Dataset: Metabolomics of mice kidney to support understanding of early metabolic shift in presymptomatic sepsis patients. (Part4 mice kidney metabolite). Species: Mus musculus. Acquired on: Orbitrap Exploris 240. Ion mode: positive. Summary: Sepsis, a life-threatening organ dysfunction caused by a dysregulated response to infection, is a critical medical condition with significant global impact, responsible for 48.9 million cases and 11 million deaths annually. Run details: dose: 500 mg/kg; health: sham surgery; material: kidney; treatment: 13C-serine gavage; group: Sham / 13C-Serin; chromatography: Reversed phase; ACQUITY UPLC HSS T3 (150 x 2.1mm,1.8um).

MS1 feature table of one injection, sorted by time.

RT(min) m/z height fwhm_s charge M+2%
5.75 256.850 5.5e5 3 3 -
5.75 416.287 2.4e5 3 - -
5.75 413.941 2.1e5 3 - -
5.75 340.198 1.7e5 3 - -
5.75 714.488 1.6e5 3 - -
5.76 380.193 3.7e5 3 - -
5.76 345.250 3.6e5 3 - -
5.76 589.354 3.3e5 3 3 -
5.76 387.176 3.1e5 3 - -
5.76 300.202 2.7e5 3 - -
5.76 585.809 2.7e5 3 2 -
5.76 558.325 2.5e5 3 - -
5.76 283.175 1.6e5 3 - -
5.76 406.717 1.6e5 3 - -
5.76 552.966 1.6e5 3 - -
5.77 505.256 4.4e5 3 2 -
5.77 298.129 4.0e5 3 - -
5.77 494.766 3.5e5 3 2 -
5.77 540.802 3.1e5 3 2 -
5.77 474.258 1.9e5 3 - -
5.78 279.134 9.3e5 4 1 -
5.78 281.150 8.9e5 3 1 19
5.78 595.325 7.4e5 3 2 -
5.78 401.287 7.1e5 3 - -
5.78 504.282 4.4e5 4 1 -
5.78 302.160 3.8e5 2 - -
5.78 430.230 2.4e5 4 2 -
5.78 304.187 2.2e5 3 - -
5.78 359.241 2.1e5 3 - -
5.78 664.786 1.9e5 4 2 -
5.78 283.126 1.8e5 3 - -
5.79 258.074 1.3e6 3 - -
5.79 184.097 9.4e5 3 - -
5.79 290.171 4.7e5 3 - -
5.79 423.224 3.2e5 3 1 -
5.79 221.116 3.0e5 3 - -
5.79 312.153 3.0e5 3 - -
5.79 422.246 2.8e5 3 3 -
5.79 482.764 2.4e5 3 - -
5.79 395.229 2.3e5 3 - -
